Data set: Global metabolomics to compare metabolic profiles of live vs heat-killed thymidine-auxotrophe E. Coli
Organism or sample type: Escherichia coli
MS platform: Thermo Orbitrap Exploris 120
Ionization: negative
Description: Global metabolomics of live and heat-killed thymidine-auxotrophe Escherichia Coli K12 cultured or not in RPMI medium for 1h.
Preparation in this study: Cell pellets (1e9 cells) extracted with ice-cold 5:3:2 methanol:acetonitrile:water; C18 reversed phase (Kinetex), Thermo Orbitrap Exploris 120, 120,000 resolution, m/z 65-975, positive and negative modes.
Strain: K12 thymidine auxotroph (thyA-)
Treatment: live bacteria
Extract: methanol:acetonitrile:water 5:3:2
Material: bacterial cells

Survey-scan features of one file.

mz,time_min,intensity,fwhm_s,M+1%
235.974,0.44,7.9e5,5,-
116.929,0.48,1.5e6,5,-
595.664,0.50,4.5e6,2,49
587.666,0.50,8.3e5,2,43
808.623,0.51,2.0e6,2,107
921.725,0.51,9.3e5,2,59
234.976,0.51,9.1e5,20,-
235.974,0.51,8.6e5,5,-
668.165,0.51,7.9e5,2,66
338.544,0.51,1.0e6,2,26
822.627,0.51,7.8e5,2,110
117.019,0.53,4.7e6,1,5
184.986,0.53,4.1e6,2,-
565.048,0.53,2.8e6,2,16
115.004,0.53,1.7e6,2,4
742.068,0.53,1.0e6,2,24
402.995,0.53,9.0e5,3,11
402.011,0.53,7.7e5,3,10
606.075,0.54,2.1e6,2,18
117.019,0.55,5.4e6,1,4
284.911,0.56,1.7e6,1,-
426.022,0.56,1.3e6,2,11
266.900,0.56,1.1e6,1,-
96.970,0.56,1.6e7,1,-
196.895,0.56,5.9e6,1,-
136.892,0.56,3.1e6,1,-
135.895,0.56,1.1e6,1,-
96.970,0.57,5.0e7,2,-
133.014,0.57,7.7e6,3,4
322.045,0.57,2.0e6,3,10
134.895,0.57,1.2e7,1,-
194.946,0.57,1.1e7,2,-
146.046,0.57,1.1e7,2,7
184.986,0.57,9.1e6,2,3
176.936,0.57,8.7e6,2,-
305.045,0.57,3.6e6,2,15
166.975,0.57,2.8e6,2,4
292.923,0.57,2.4e6,2,-
563.069,0.57,2.4e6,3,20
191.020,0.57,1.3e6,2,9
171.006,0.57,1.2e6,2,-
231.099,0.57,1.0e6,2,8
282.963,0.57,9.9e5,2,-
227.104,0.57,7.1e5,2,12
244.023,0.57,7.1e5,2,-
96.970,0.58,5.9e7,1,0
179.056,0.58,1.8e7,2,6
132.946,0.58,1.5e7,1,-
78.959,0.58,8.2e6,2,-
237.062,0.58,7.2e6,2,10
323.029,0.58,5.6e6,2,9
134.943,0.58,4.8e6,1,-
136.892,0.58,4.3e6,2,-
177.040,0.58,3.9e6,1,7
163.840,0.58,2.5e6,1,-
245.114,0.58,2.2e6,2,10
132.030,0.58,1.7e6,2,4
421.006,0.58,1.4e6,2,17
110.985,0.58,1.3e6,2,-
223.082,0.58,9.3e5,2,-
159.030,0.58,7.2e5,2,-
134.895,0.58,1.4e7,2,-
588.100,0.58,3.0e6,2,20
249.055,0.58,2.6e6,1,13
165.837,0.58,2.2e6,2,-
273.120,0.58,2.0e6,1,9
251.077,0.58,1.5e6,2,11
128.035,0.58,1.2e6,2,6
78.919,0.58,1.1e6,10,-
162.842,0.58,9.7e5,2,-
164.840,0.58,8.6e5,1,-
174.947,0.58,8.2e5,1,-
160.842,0.58,7.9e5,1,-
167.834,0.58,7.8e5,2,-
274.104,0.58,7.6e5,1,13
545.058,0.59,9.8e6,1,19
145.963,0.59,2.1e6,25,-
362.051,0.59,1.8e6,2,8
80.917,0.59,1.3e6,9,-
191.056,0.59,1.1e6,2,-
306.076,0.59,7.9e7,1,11
307.034,0.59,3.3e6,1,9
492.070,0.59,1.3e6,1,15
474.059,0.59,1.0e6,1,-
269.070,0.59,9.4e5,1,-
87.009,0.59,8.9e5,1,-
307.074,0.59,8.3e5,1,-
272.089,0.59,7.1e5,1,-
404.053,0.60,4.2e6,1,10
288.120,0.60,4.7e6,1,12
153.869,0.60,9.3e5,3,-
155.010,0.60,7.8e5,1,-
426.035,0.60,7.5e5,2,15
382.550,0.60,5.8e6,1,3
328.059,0.60,3.2e6,1,11
197.808,0.60,2.7e6,2,-
195.811,0.60,2.2e6,2,-
154.928,0.60,1.4e6,1,-
199.805,0.60,1.4e6,2,-
383.052,0.60,1.3e6,1,-
